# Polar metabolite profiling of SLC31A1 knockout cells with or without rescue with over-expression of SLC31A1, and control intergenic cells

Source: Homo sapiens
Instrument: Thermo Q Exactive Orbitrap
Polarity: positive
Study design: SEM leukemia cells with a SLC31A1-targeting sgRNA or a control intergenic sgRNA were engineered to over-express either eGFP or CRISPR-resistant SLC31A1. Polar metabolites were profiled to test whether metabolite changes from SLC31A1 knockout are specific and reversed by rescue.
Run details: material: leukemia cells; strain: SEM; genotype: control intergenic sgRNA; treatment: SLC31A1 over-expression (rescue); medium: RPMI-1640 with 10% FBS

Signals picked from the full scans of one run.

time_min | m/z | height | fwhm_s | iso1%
1.09 | 345.181 | 3.9e5 | 9 | -
1.09 | 258.243 | 3.1e5 | 16 | -
1.12 | 283.165 | 3.4e6 | 111 | -
1.12 | 209.129 | 1.3e6 | 116 | -
1.12 | 322.192 | 1.3e6 | 100 | -
1.12 | 395.193 | 1.3e6 | 93 | -
1.12 | 160.097 | 1.1e6 | 94 | -
1.12 | 139.050 | 8.2e5 | 86 | -
1.12 | 216.067 | 7.8e5 | 76 | -
1.12 | 328.175 | 7.4e5 | 82 | -
1.12 | 281.150 | 7.2e5 | 88 | -
1.12 | 341.219 | 7.1e5 | 37 | -
1.12 | 265.155 | 6.9e5 | 83 | -
1.12 | 502.276 | 6.6e5 | 80 | -
1.12 | 404.192 | 6.4e5 | 83 | -
1.12 | 472.209 | 5.6e5 | 35 | -
1.12 | 124.076 | 5.6e5 | 48 | -
1.12 | 228.269 | 4.7e5 | 33 | -
1.12 | 279.170 | 4.6e5 | 33 | -
1.12 | 227.103 | 3.2e5 | 13 | -
1.14 | 344.218 | 1.8e6 | 85 | -
1.14 | 212.081 | 1.2e6 | 13 | -
1.14 | 281.129 | 1.2e6 | 88 | -
1.14 | 166.086 | 9.5e5 | 86 | -
1.14 | 270.134 | 7.7e5 | 86 | -
1.14 | 451.259 | 7.1e5 | 85 | -
1.14 | 236.073 | 5.9e5 | 27 | -
1.14 | 323.175 | 4.5e5 | 16 | -
1.14 | 106.075 | 4.2e5 | 30 | -
1.14 | 214.180 | 4.1e5 | 10 | -
1.14 | 380.218 | 3.8e5 | 14 | -
1.14 | 215.139 | 3.6e5 | 36 | -
1.17 | 189.124 | 9.4e5 | 83 | -
1.17 | 211.108 | 5.8e5 | 49 | -
1.17 | 425.179 | 5.3e5 | 16 | -
1.17 | 294.181 | 4.2e5 | 16 | -
1.20 | 212.104 | 2.1e6 | 67 | -
1.20 | 364.190 | 7.5e5 | 71 | -
1.20 | 293.186 | 6.2e5 | 81 | -
1.20 | 328.187 | 4.8e5 | 34 | -
1.20 | 186.113 | 3.5e5 | 22 | -
1.20 | 325.128 | 3.2e5 | 11 | -
1.22 | 104.074 | 5.4e5 | 14 | -
1.22 | 325.148 | 5.1e5 | 45 | -
1.25 | 254.139 | 5.7e5 | 63 | -
1.25 | 259.133 | 4.7e5 | 18 | -
1.25 | 428.205 | 3.3e5 | 19 | -
1.28 | 410.231 | 3.3e5 | 22 | -
1.30 | 111.055 | 2.8e6 | 92 | -
1.30 | 330.218 | 1.5e6 | 91 | -
1.30 | 109.076 | 1.0e6 | 89 | -
1.30 | 137.082 | 7.8e5 | 32 | -
1.30 | 101.071 | 6.9e5 | 70 | -
1.30 | 312.144 | 3.5e5 | 13 | -
1.33 | 104.067 | 5.8e5 | 21 | -
1.33 | 207.124 | 5.3e5 | 50 | -
1.33 | 506.206 | 3.5e5 | 13 | -
1.36 | 136.087 | 8.3e5 | 60 | -
1.36 | 518.273 | 4.6e5 | 11 | -
1.36 | 495.234 | 4.5e5 | 18 | -
1.36 | 366.192 | 3.3e5 | 19 | -
1.38 | 236.140 | 1.6e6 | 94 | -
1.38 | 204.123 | 7.0e5 | 82 | -
1.38 | 342.193 | 5.7e5 | 22 | -
1.38 | 278.139 | 4.4e5 | 16 | -
1.38 | 331.222 | 4.3e5 | 10 | -
1.38 | 395.228 | 4.1e5 | 16 | -
1.38 | 260.149 | 4.0e5 | 14 | -
1.38 | 360.180 | 3.9e5 | 16 | -
1.38 | 416.254 | 3.8e5 | 32 | -
1.41 | 192.112 | 5.1e5 | 21 | -
1.41 | 171.173 | 4.8e5 | 11 | -
1.41 | 90.055 | 4.6e5 | 14 | -
1.41 | 242.152 | 4.3e5 | 25 | -
1.41 | 351.239 | 4.0e5 | 8 | -
1.41 | 334.193 | 3.9e5 | 13 | -
1.41 | 275.175 | 3.3e5 | 19 | -
1.44 | 170.118 | 6.0e5 | 84 | -
1.44 | 282.133 | 5.8e5 | 32 | -
1.44 | 323.175 | 5.2e5 | 11 | -
1.44 | 195.113 | 5.1e5 | 27 | -
1.44 | 352.195 | 4.9e5 | 14 | -
1.44 | 389.244 | 4.8e5 | 14 | -
1.44 | 152.047 | 4.1e5 | 16 | -
1.44 | 229.134 | 3.8e5 | 13 | -
1.44 | 128.090 | 3.7e5 | 22 | -
1.46 | 213.094 | 2.0e6 | 91 | -
1.46 | 214.253 | 1.5e6 | 116 | -
1.46 | 235.081 | 8.3e5 | 83 | -
1.46 | 312.128 | 8.1e5 | 79 | -
1.46 | 405.173 | 7.4e5 | 74 | -
1.46 | 154.050 | 7.1e5 | 21 | -
1.46 | 285.133 | 5.0e5 | 25 | -
1.46 | 386.181 | 4.6e5 | 13 | -
1.49 | 165.102 | 2.6e6 | 91 | -
1.49 | 212.085 | 2.4e6 | 40 | -
1.49 | 250.051 | 2.0e6 | 78 | -
1.49 | 142.086 | 1.8e6 | 119 | -
1.49 | 423.249 | 1.3e6 | 94 | -
1.49 | 138.066 | 7.2e5 | 85 | -
